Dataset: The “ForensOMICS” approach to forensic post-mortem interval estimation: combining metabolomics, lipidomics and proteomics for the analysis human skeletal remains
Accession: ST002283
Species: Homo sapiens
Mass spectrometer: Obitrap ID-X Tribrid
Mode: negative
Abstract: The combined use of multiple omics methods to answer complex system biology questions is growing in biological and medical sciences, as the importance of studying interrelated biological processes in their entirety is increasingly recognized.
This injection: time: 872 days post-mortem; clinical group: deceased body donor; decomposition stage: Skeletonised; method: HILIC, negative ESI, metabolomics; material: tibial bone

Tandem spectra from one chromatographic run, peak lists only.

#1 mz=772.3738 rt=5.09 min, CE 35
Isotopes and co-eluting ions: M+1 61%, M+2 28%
# mass/charge,int %
88.9186,9
90.0916,9
97.1235,10
100.9329,55
101.0300,11
109.0041,10
110.0177,11
111.9856,10
115.9198,49
158.9744,100
462.2836,60
480.3197,19
594.3813,86
726.4785,51

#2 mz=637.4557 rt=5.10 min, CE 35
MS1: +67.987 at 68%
# mass/charge,int %
86.0025,14
91.9845,15
94.9217,12
100.9331,22
112.9850,12
113.8677,13
124.0479,14
132.1376,14
262.0083,15
281.2475,38
297.2425,18
354.9023,14
637.4554,100

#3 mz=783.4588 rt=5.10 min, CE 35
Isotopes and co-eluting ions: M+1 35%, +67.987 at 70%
# mass/charge,int %
112.9851,55
120.1166,19
137.0551,14
178.9371,20
186.0752,21
279.2321,22
281.2469,69
297.2420,93
315.2875,21
571.2458,21
601.4786,47
635.6799,23
647.3373,31
647.4849,100
690.7913,26

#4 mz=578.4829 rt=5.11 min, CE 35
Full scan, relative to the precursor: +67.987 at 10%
# mass/charge,int %
145.0689,10
145.9450,10
165.9446,11
198.8473,10
224.0182,11
281.2472,66
282.2506,77
294.2151,11
295.2263,72
296.2300,43
339.1810,10
358.8461,11
578.4825,100

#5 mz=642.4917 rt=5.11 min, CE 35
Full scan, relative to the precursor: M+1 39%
# mass/charge,int %
278.9921,31
426.4598,29
463.2719,33
464.2739,100
506.3202,70
511.9604,32
596.3723,94

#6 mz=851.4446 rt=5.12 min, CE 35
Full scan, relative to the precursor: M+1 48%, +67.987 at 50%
# mass/charge,int %
112.9850,33
138.8588,34
174.1415,34
230.7905,39
281.2461,48
297.2414,63
396.7108,43
580.3504,49
601.4791,62
647.4836,100
700.5955,52

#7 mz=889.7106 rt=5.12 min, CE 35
# mass/charge,int %
121.1211,6
149.1430,7
168.0419,23
279.2314,10
281.2473,22
295.2260,19
311.2212,25
434.0318,11
463.5558,9
529.8617,9
577.4816,10
614.0070,9
657.6943,11
699.5073,14
811.6301,55
829.6408,100
889.7093,73

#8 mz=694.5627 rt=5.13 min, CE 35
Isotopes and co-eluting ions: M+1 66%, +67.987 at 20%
# mass/charge,int %
112.9847,100
147.1296,52
175.1973,60
281.2473,76
367.1361,67
369.3480,55
438.2883,63
484.7521,67

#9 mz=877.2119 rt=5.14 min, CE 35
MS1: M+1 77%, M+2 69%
# mass/charge,int %
91.0214,40
93.0008,8
116.0764,6
135.0838,6
149.0091,17
152.0050,6
162.1816,7
165.0399,54
199.7914,7
223.0271,100
224.0273,38
225.0240,27
226.0236,11
232.9880,7
239.0588,29
240.0601,15
241.0557,13
272.2741,9
297.2422,9
335.8999,8
550.6412,9
648.0104,9

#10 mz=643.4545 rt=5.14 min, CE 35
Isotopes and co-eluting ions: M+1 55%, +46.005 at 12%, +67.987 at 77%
# mass/charge,int %
82.0256,5
109.9109,6
127.9911,6
171.8645,6
281.2473,68
293.2109,22
309.9681,7
311.2212,22
390.2253,6
457.8540,6
465.2730,8
575.4659,25
643.4532,100

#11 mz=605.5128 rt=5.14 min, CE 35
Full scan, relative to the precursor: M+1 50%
# mass/charge,int %
80.0720,10
100.9330,64
115.9200,18
123.8475,10
158.9747,56
264.8561,9
279.2309,16
281.2472,100
305.2472,22
323.2576,50
501.1941,10
567.2956,12
573.8592,12
605.5128,84

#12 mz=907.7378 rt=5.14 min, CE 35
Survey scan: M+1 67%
# mass/charge,int %
94.9742,8
97.9884,8
135.0311,12
141.9563,13
155.9676,12
163.1252,12
185.7943,14
193.9920,14
196.9202,17
204.9627,14
210.1542,13
223.8335,17
252.3011,15
268.7755,14
270.9548,15
281.2473,71
293.2108,21
311.2210,43
365.6782,15
521.1249,16
575.4667,100
